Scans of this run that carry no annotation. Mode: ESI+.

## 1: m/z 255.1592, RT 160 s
m/z: 83.049 89.060 95.086 97.065 99.044 109.065 111.081 113.017 120.081 127.076 137.097 164.107 165.091 175.076 190.084 192.102 193.087 203.071 209.081 209.118 210.113 219.102 219.138 221.081 231.054 237.112 237.149 239.092
rel_int: 36 54 46 44 95 51 78 44 52 55 46 87 36 53 67 38 52 100 36 39 73 55 40 73 65 58 54 70

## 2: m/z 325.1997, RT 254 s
m/z: 69.070 79.055 81.070 83.050 83.086 85.065 91.892 93.070 95.049 95.086 99.044 99.080 107.086 109.101 111.080 119.086 123.081 131.086 133.101 147.117 149.060 153.091 261.185 273.186 273.978 291.195 307.191 325.199
rel_int: 11 7 17 7 10 10 7 12 7 12 17 12 15 9 9 8 11 7 9 8 8 7 14 7 7 14 8 100

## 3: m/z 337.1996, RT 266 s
m/z: 50.058 81.070 91.892 95.086 95.089 95.127 99.044 99.081 107.086 109.065 123.081 137.089 147.118 169.049 197.957 206.915 252.198 303.160 337.199
rel_int: 6 15 15 18 8 10 13 13 14 11 10 8 12 9 10 8 9 11 100

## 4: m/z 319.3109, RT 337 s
m/z: 55.051 74.108 97.065 109.101 114.981 121.101 161.836 193.909 196.781 229.274 247.265 266.820 310.865 319.311
rel_int: 2 2 2 2 2 2 3 2 3 2 2 3 2 100

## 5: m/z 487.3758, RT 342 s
m/z: 53.082 72.080 80.948 83.086 89.060 90.977 91.891 103.982 105.034 163.076 216.922 225.800 228.960 261.149 268.945 270.266 302.999 315.156 328.865 370.902 484.340 487.376
rel_int: 4 4 9 7 5 15 10 4 4 6 8 5 6 5 6 5 5 5 5 5 5 100

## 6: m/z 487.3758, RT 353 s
m/z: 80.948 90.977 91.890 95.086 104.958 107.086 109.077 110.034 110.133 123.117 180.917 188.071 189.113 192.146 231.934 270.926 298.870 352.972 373.009 419.253 420.258 487.376
rel_int: 5 11 8 4 4 5 4 4 4 4 5 7 5 4 4 5 5 4 4 15 6 100

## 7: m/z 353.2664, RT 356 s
m/z: 52.951 57.070 66.996 69.070 80.948 81.070 89.060 90.977 91.891 93.070 95.086 102.020 109.101 118.048 131.137 138.175 158.964 190.979 216.923 226.991 227.166 282.316 283.321 334.310 353.266
rel_int: 6 17 7 9 18 8 10 20 19 7 9 7 12 8 8 8 14 8 9 8 8 14 10 17 100

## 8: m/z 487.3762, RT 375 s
m/z: 80.948 83.959 87.067 90.977 93.070 96.893 133.102 134.105 216.923 249.783 419.254 420.258 487.377
rel_int: 5 4 4 10 4 4 7 6 8 4 15 5 100

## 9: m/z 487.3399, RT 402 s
m/z: 80.948 81.070 86.896 90.977 91.892 95.086 96.084 106.104 119.057 123.117 158.964 212.998 216.924 220.998 307.974 382.809 456.764 487.339
rel_int: 13 7 6 18 12 9 7 6 6 9 9 6 7 6 7 7 9 100

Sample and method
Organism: Homo sapiens
Instrument: Q Exactive
Study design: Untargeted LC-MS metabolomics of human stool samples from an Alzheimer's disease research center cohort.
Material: stool
Project: U19 Stanford ADRC Samples
Keywords: metabolomics, stool samples
